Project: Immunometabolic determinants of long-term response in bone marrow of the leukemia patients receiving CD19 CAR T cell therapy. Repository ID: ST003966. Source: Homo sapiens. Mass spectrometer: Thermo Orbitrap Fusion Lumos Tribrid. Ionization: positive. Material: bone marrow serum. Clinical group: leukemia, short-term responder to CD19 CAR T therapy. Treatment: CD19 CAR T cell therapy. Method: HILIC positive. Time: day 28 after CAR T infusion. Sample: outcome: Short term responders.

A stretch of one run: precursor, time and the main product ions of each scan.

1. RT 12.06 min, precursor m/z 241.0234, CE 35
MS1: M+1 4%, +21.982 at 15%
(56.9646, 50)
(62.9815, 36)
(73.0282, 24)
(74.0057, 27)
(81.0697, 21)
(98.9750, 999)
(107.0379, 29)
(116.9855, 318)
(134.9957, 57)
(140.0014, 81)
(158.0118, 23)
(158.9964, 22)
(159.0070, 20)
(177.0066, 38)

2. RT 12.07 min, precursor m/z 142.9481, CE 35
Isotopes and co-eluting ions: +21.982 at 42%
(42.0338, 330)
(43.0177, 607)
(55.0539, 319)
(55.9103, 272)
(55.9121, 285)
(55.9931, 312)
(61.0282, 999)
(83.9435, 306)
(124.0201, 323)

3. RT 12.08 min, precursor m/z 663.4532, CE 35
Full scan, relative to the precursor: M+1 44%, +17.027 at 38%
(147.1165, 30)
(251.0463, 54)
(307.1093, 32)
(327.0777, 604)
(383.1400, 798)
(439.2026, 783)
(495.2651, 999)
(551.3279, 310)
(607.3903, 315)
(663.4528, 192)

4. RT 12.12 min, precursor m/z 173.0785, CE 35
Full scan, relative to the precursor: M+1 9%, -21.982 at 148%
(44.0492, 275)
(77.9458, 340)
(86.0962, 520)
(90.9028, 617)
(98.8722, 336)
(124.8887, 327)
(173.0779, 999)

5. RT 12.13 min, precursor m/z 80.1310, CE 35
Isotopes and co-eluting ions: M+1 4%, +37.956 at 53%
(42.0416, 101)
(44.0462, 372)
(46.9553, 92)
(60.0743, 332)
(62.0884, 999)

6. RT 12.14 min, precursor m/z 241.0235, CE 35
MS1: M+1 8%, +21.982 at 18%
(45.0333, 29)
(52.9886, 21)
(56.9645, 95)
(62.9815, 25)
(74.0233, 24)
(75.0259, 22)
(95.0852, 25)
(98.9750, 999)
(102.0899, 21)
(107.0379, 45)
(116.9855, 319)
(120.0111, 31)
(122.0266, 24)
(134.9995, 67)
(140.0016, 77)
(159.0068, 31)
(177.0060, 28)

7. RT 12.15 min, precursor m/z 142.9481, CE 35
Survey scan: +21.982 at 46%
(42.0336, 519)
(43.0177, 830)
(55.0540, 452)
(60.0012, 393)
(61.0282, 999)
(70.1011, 392)
(109.8935, 410)

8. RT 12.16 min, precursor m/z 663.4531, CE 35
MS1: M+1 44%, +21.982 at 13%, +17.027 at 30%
(251.0465, 43)
(307.1104, 20)
(327.0779, 529)
(383.1402, 683)
(439.2028, 763)
(495.2653, 999)
(495.3077, 21)
(551.3281, 320)
(607.3906, 318)
(663.4532, 220)

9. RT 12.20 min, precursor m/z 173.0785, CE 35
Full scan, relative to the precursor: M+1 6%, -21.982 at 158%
(43.0177, 195)
(50.9746, 238)
(54.9516, 248)
(86.0962, 426)
(90.9031, 356)
(91.0543, 206)
(131.0842, 242)
(154.8867, 204)
(173.0780, 999)

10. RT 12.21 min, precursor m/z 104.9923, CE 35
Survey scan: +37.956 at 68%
(44.0494, 358)
(45.0333, 469)
(58.0649, 559)
(60.0805, 999)
(95.0488, 404)

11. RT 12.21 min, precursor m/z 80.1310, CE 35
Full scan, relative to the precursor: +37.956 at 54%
(44.0462, 367)
(48.0745, 83)
(60.0743, 249)
(61.0917, 80)
(62.0884, 999)

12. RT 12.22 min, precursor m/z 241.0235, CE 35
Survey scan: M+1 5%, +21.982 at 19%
(52.9098, 21)
(53.9810, 22)
(56.9646, 55)
(62.9816, 36)
(64.9771, 27)
(72.9368, 21)
(74.0057, 37)
(74.0233, 47)
(98.9750, 999)
(107.0378, 45)
(116.9855, 357)
(134.9954, 39)
(135.0001, 53)
(140.0015, 101)
(174.8772, 21)

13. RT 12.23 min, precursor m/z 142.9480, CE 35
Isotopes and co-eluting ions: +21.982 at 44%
(43.0177, 496)
(43.0287, 275)
(44.0493, 383)
(55.0541, 306)
(61.0281, 999)
(88.0230, 316)

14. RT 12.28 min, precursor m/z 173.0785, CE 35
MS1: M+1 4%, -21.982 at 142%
(86.0960, 313)
(104.9986, 219)
(131.0851, 223)
(173.0780, 999)

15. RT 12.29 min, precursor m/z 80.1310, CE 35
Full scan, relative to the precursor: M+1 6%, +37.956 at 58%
(44.0462, 317)
(60.0744, 281)
(61.0918, 81)
(62.0884, 999)

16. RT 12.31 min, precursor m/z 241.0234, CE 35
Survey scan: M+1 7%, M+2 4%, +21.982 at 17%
(56.9645, 97)
(56.9659, 33)
(62.9815, 35)
(73.0281, 33)
(74.0234, 36)
(93.0362, 32)
(98.9750, 999)
(107.0379, 37)
(116.9855, 354)
(120.0111, 38)
(134.9953, 48)
(135.0000, 72)
(140.0014, 46)

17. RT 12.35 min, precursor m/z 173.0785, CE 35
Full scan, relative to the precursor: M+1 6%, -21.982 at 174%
(50.0797, 278)
(52.9220, 300)
(72.0201, 368)
(86.0960, 503)
(90.9029, 448)
(91.0539, 516)
(102.1201, 308)
(105.9356, 348)
(119.0845, 298)
(123.1232, 344)
(173.0778, 999)

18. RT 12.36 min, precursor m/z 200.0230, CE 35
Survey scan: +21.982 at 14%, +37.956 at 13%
(55.0279, 428)
(57.0697, 999)
(74.0962, 851)
(98.9751, 911)
(116.9853, 549)

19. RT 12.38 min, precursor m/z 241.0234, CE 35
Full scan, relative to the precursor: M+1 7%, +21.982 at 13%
(45.0333, 60)
(49.9231, 28)
(52.9267, 27)
(56.9646, 44)
(62.9815, 51)
(64.9771, 46)
(72.9669, 28)
(73.0281, 47)
(93.0362, 50)
(98.9749, 999)
(107.0381, 37)
(116.9855, 329)
(118.0070, 33)
(120.0111, 49)
(134.9991, 102)
(140.0016, 66)
(158.9354, 36)
(159.0072, 54)

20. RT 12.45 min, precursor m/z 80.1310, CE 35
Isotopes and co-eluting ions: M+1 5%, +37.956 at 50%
(44.0462, 266)
(47.0574, 56)
(60.0744, 253)
(62.0884, 999)

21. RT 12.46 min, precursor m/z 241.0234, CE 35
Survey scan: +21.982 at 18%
(45.0333, 70)
(48.9665, 34)
(51.0054, 40)
(52.9389, 39)
(55.0659, 35)
(56.9646, 53)
(62.9814, 53)
(64.9772, 45)
(73.0282, 34)
(76.9429, 38)
(81.0696, 46)
(98.9750, 999)
(116.9855, 313)
(120.0115, 58)
(135.0000, 70)
(140.0015, 79)
(174.0858, 41)
(174.0965, 46)

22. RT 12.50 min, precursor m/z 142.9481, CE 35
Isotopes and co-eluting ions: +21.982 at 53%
(43.0177, 999)
(46.9943, 266)
(61.0281, 919)
(62.8973, 279)
(79.8822, 283)
(86.0838, 251)
(106.8977, 340)
(128.9326, 257)
(137.9382, 291)

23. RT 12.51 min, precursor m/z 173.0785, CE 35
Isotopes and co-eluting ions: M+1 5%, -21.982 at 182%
(67.0538, 393)
(71.8872, 308)
(86.0961, 475)
(90.9032, 371)
(97.9765, 303)
(112.0317, 271)
(173.0782, 999)

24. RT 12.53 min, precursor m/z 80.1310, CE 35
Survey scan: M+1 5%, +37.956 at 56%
(44.0462, 306)
(48.0615, 80)
(48.0745, 94)
(57.9130, 79)
(60.0743, 157)
(62.0884, 999)

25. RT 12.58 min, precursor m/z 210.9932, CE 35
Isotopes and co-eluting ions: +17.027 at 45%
(43.0177, 458)
(55.0284, 430)
(55.0540, 999)
(67.0540, 626)
(69.0697, 578)
(95.0852, 834)
(100.1082, 450)

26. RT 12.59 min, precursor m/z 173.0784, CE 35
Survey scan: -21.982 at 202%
(50.9667, 602)
(54.8989, 567)
(67.0540, 982)
(86.0960, 839)
(90.9031, 721)
(91.0541, 931)
(131.0850, 740)
(144.0763, 671)
(173.0788, 999)

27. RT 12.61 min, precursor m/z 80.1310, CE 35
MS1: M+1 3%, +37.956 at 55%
(42.0417, 102)
(44.0462, 403)
(53.0224, 78)
(55.0520, 90)
(58.0345, 83)
(60.0743, 318)
(62.0884, 999)
(66.0459, 89)

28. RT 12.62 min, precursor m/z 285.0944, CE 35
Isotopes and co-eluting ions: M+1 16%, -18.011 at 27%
(115.0670, 316)
(253.0681, 442)
(268.0909, 537)
(285.0941, 999)

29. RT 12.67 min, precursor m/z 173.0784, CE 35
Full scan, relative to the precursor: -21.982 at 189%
(43.0176, 524)
(48.0294, 459)
(67.0541, 428)
(82.9294, 408)
(86.0963, 774)
(91.0539, 469)
(101.1332, 429)
(140.1127, 443)
(173.0782, 999)

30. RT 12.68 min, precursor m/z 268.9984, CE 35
(79.0539, 114)
(104.9920, 999)
(143.9567, 94)
(158.0146, 90)
(178.1284, 99)
(185.0421, 137)
(195.2022, 102)
(213.0363, 359)
(238.9759, 101)
(241.0677, 499)

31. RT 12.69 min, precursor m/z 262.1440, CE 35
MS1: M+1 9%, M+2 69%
(57.9664, 325)
(60.9328, 269)
(72.0442, 734)
(84.0805, 999)
(157.1543, 342)
(179.0478, 330)
(204.1981, 334)

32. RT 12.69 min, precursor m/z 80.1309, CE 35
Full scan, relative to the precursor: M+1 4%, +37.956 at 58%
(44.0462, 350)
(60.0743, 193)
(62.0884, 999)

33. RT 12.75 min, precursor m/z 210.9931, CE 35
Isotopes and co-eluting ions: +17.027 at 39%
(45.9626, 708)
(51.0799, 694)
(55.0540, 676)
(81.0695, 999)
(83.9172, 726)
(87.0436, 844)
(95.0852, 967)
(109.1470, 783)
(116.1563, 732)

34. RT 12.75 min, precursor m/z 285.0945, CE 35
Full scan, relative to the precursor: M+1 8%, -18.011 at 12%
(253.0670, 465)
(268.0912, 419)
(273.7977, 231)
(280.2422, 217)
(285.0936, 999)

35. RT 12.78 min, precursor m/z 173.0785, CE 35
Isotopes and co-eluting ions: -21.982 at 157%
(42.9828, 288)
(53.9075, 334)
(79.0514, 349)
(79.0538, 339)
(86.0961, 430)
(91.0539, 340)
(93.0698, 301)
(105.0695, 481)
(131.0848, 452)
(173.0780, 999)

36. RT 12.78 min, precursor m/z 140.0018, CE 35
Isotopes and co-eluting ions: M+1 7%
(50.9226, 295)
(56.9646, 545)
(57.0697, 375)
(69.0696, 326)
(83.0602, 346)
(87.0690, 330)
(98.9838, 999)
(111.0426, 271)

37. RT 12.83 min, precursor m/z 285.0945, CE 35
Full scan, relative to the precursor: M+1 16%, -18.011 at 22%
(98.9205, 239)
(253.0679, 521)
(268.0907, 557)
(285.0937, 999)

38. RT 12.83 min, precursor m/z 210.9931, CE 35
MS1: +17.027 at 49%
(43.0175, 697)
(47.9253, 845)
(48.9586, 651)
(55.0541, 814)
(67.0539, 901)
(81.0695, 999)

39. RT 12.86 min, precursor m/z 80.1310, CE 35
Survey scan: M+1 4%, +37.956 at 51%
(44.0462, 440)
(52.9857, 99)
(53.0271, 82)
(60.0743, 314)
(62.0884, 999)
(73.0047, 78)

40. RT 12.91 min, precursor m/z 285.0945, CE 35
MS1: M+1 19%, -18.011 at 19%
(61.9405, 225)
(153.9196, 203)
(160.0233, 184)
(253.0680, 420)
(264.7111, 192)
(268.0911, 748)
(285.0938, 999)

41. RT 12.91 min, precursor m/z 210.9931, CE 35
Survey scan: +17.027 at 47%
(43.0177, 999)
(69.0696, 816)
(81.0695, 879)
(95.0856, 769)
(146.1160, 658)

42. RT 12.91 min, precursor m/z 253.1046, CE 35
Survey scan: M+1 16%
(145.9663, 358)
(146.9663, 579)
(154.0427, 231)
(162.1620, 198)
(183.2293, 186)
(206.9882, 260)
(214.1670, 195)
(238.0806, 427)
(253.1038, 999)

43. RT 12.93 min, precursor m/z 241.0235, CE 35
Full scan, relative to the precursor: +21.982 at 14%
(49.0623, 106)
(62.9815, 121)
(81.0050, 124)
(98.9750, 999)
(116.9854, 415)
(134.9995, 131)
(141.0536, 118)

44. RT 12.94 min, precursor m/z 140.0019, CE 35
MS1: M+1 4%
(42.9304, 303)
(57.0697, 471)
(72.1015, 349)
(73.9003, 327)
(83.0602, 458)
(98.9838, 999)
(102.9480, 380)
(106.0951, 271)

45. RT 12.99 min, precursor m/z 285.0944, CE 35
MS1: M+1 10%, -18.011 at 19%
(175.1185, 349)
(253.0672, 663)
(268.0916, 612)
(285.0942, 999)

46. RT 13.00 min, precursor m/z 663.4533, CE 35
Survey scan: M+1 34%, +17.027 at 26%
(79.9153, 23)
(124.1378, 23)
(133.1422, 21)
(147.1167, 30)
(157.9222, 22)
(180.9028, 21)
(251.0459, 69)
(305.2769, 22)
(327.0775, 559)
(338.0354, 23)
(383.1401, 838)
(439.2025, 747)
(495.2233, 33)
(495.2651, 999)
(551.3282, 340)
(607.3903, 314)
(663.4533, 210)

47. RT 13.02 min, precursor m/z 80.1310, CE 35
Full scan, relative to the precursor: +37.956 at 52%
(44.0462, 333)
(60.0743, 308)
(61.0917, 106)
(62.0884, 999)

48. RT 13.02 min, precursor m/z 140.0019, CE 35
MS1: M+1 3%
(41.0385, 530)
(41.9149, 449)
(83.0602, 976)
(98.9840, 999)

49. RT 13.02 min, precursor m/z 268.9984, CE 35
(46.0106, 66)
(49.0362, 80)
(81.0695, 102)
(104.9920, 999)
(125.9275, 76)
(176.0887, 82)
(185.0413, 114)
(213.0361, 338)
(225.0363, 101)
(241.0677, 431)

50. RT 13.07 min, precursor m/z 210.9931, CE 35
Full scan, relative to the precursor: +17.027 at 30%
(43.0176, 495)
(55.0541, 652)
(67.0540, 940)
(73.0597, 476)
(81.0696, 603)
(90.0058, 544)
(95.0852, 999)
(97.8751, 535)
(107.9440, 494)
(111.0557, 612)
(134.9205, 578)
(135.9947, 486)
(159.9240, 580)

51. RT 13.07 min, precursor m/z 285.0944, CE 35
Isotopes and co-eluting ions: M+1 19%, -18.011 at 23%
(56.0106, 184)
(58.0853, 176)
(64.9321, 180)
(127.8450, 209)
(202.9148, 189)
(212.0616, 168)
(253.0671, 657)
(268.0913, 557)
(285.0936, 999)

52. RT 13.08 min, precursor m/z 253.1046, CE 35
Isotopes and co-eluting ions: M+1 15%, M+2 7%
(50.9485, 152)
(128.9556, 178)
(145.9658, 276)
(146.9661, 378)
(181.0412, 132)
(206.9876, 172)
(238.0806, 376)
(242.7603, 163)
(253.1041, 999)

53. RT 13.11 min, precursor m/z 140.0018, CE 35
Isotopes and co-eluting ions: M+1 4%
(61.8912, 317)
(83.0602, 416)
(85.9532, 291)
(94.0402, 342)
(98.9837, 999)
(123.0912, 452)
(136.8496, 355)

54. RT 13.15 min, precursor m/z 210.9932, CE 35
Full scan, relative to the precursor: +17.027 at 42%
(52.8947, 586)
(55.0539, 999)
(57.0831, 655)
(72.0406, 608)
(81.0695, 912)
(95.0850, 787)
(101.9998, 630)
(149.1646, 647)

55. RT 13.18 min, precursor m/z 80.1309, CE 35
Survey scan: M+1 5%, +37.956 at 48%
(42.0415, 78)
(44.0462, 315)
(60.0743, 250)
(62.0884, 999)
(66.9379, 75)
(74.9604, 78)

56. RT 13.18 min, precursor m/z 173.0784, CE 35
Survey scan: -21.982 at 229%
(67.0541, 643)
(67.9824, 609)
(86.0961, 999)
(91.0538, 543)
(131.0850, 622)
(136.9603, 642)

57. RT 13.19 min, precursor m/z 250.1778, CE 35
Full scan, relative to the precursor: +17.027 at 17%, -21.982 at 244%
(44.9664, 440)
(54.9820, 430)
(60.0551, 437)
(70.9586, 400)
(70.9844, 422)
(71.9222, 500)
(81.0694, 485)
(121.0644, 711)
(135.0800, 710)
(182.0828, 452)
(250.1787, 999)

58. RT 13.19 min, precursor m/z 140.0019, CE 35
(43.0248, 261)
(55.0538, 350)
(90.0564, 301)
(98.0781, 259)
(98.9838, 999)

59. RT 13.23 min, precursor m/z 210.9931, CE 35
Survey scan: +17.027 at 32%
(43.9474, 559)
(50.0638, 569)
(50.9660, 626)
(55.0540, 999)
(65.0125, 711)
(67.0539, 724)
(81.0697, 966)
(85.0998, 561)
(87.9280, 709)
(160.0123, 606)

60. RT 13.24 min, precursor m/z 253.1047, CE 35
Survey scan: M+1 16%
(74.8728, 129)
(87.0148, 135)
(127.9555, 237)
(128.9557, 179)
(145.9663, 289)
(146.9663, 334)
(187.9766, 147)
(188.0759, 137)
(188.9772, 313)
(206.9878, 173)
(211.9934, 187)
(230.0042, 139)
(238.0803, 326)
(253.1040, 999)

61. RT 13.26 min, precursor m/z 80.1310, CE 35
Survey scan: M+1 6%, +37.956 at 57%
(44.0462, 406)
(60.0743, 276)
(61.0916, 105)
(62.0884, 999)

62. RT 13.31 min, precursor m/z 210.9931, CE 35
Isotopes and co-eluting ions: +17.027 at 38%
(51.0057, 413)
(51.9325, 460)
(55.0541, 394)
(67.0541, 515)
(95.0851, 999)
(103.1318, 379)

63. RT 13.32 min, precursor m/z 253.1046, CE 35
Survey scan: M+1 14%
(45.0334, 119)
(97.9668, 110)
(98.9843, 124)
(100.8533, 118)
(128.9557, 171)
(145.9660, 152)
(146.9661, 310)
(188.9768, 170)
(206.9885, 151)
(238.0807, 220)
(253.1039, 999)

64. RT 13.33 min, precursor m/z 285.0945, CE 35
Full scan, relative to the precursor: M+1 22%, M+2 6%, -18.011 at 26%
(48.9116, 184)
(50.9875, 188)
(76.9318, 195)
(83.9249, 181)
(131.0848, 173)
(155.9387, 204)
(168.8655, 180)
(205.9237, 180)
(252.1040, 227)
(253.0674, 638)
(257.0628, 229)
(268.0910, 481)
(270.9174, 199)
(281.0923, 198)
(285.0936, 999)

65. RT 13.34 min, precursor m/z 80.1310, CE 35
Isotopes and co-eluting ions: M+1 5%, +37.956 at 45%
(44.0462, 282)
(60.0743, 277)
(62.0884, 999)
(63.9833, 81)

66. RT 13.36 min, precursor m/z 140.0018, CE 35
(41.0385, 374)
(69.0694, 275)
(83.0601, 481)
(98.9838, 999)

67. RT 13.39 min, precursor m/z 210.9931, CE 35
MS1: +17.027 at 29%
(43.0177, 741)
(55.0541, 526)
(67.0540, 999)
(78.9531, 427)
(95.0854, 481)
(106.1175, 441)
(173.2120, 419)

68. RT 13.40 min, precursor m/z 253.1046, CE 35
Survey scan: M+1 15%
(46.9394, 129)
(86.9454, 176)
(127.9558, 133)
(128.9558, 273)
(135.1640, 120)
(145.9666, 225)
(146.9664, 265)
(188.9772, 361)
(205.2448, 120)
(238.0807, 253)
(253.1041, 999)

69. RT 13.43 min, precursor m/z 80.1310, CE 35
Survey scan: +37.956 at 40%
(42.0416, 95)
(44.0462, 383)
(60.0743, 225)
(62.0884, 999)

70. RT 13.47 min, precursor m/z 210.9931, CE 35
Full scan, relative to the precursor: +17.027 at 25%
(41.0680, 746)
(43.0177, 813)
(54.0740, 649)
(55.0540, 899)
(62.0078, 766)
(81.0697, 810)
(95.0851, 999)
(190.1481, 880)
(203.8096, 739)

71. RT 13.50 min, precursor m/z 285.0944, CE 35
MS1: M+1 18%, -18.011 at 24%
(90.0524, 124)
(143.8511, 128)
(181.0389, 147)
(189.8065, 132)
(241.0673, 161)
(253.0678, 402)
(267.0835, 216)
(268.0914, 494)
(285.0941, 999)

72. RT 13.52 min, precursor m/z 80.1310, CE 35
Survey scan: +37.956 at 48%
(44.0462, 349)
(52.9947, 92)
(60.0742, 360)
(62.0884, 999)
(73.9506, 94)

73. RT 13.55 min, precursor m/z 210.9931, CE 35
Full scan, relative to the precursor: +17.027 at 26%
(41.0384, 437)
(43.0177, 628)
(49.9349, 357)
(55.0540, 788)
(67.0539, 694)
(69.0697, 498)
(81.0695, 640)
(95.0854, 999)
(164.0769, 370)
(175.7931, 392)
(188.8875, 446)

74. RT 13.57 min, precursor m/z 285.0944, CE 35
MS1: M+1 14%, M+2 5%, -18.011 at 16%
(57.9451, 211)
(72.0079, 222)
(98.9840, 262)
(112.8736, 226)
(253.0684, 362)
(257.0629, 410)
(268.0908, 687)
(285.0939, 999)
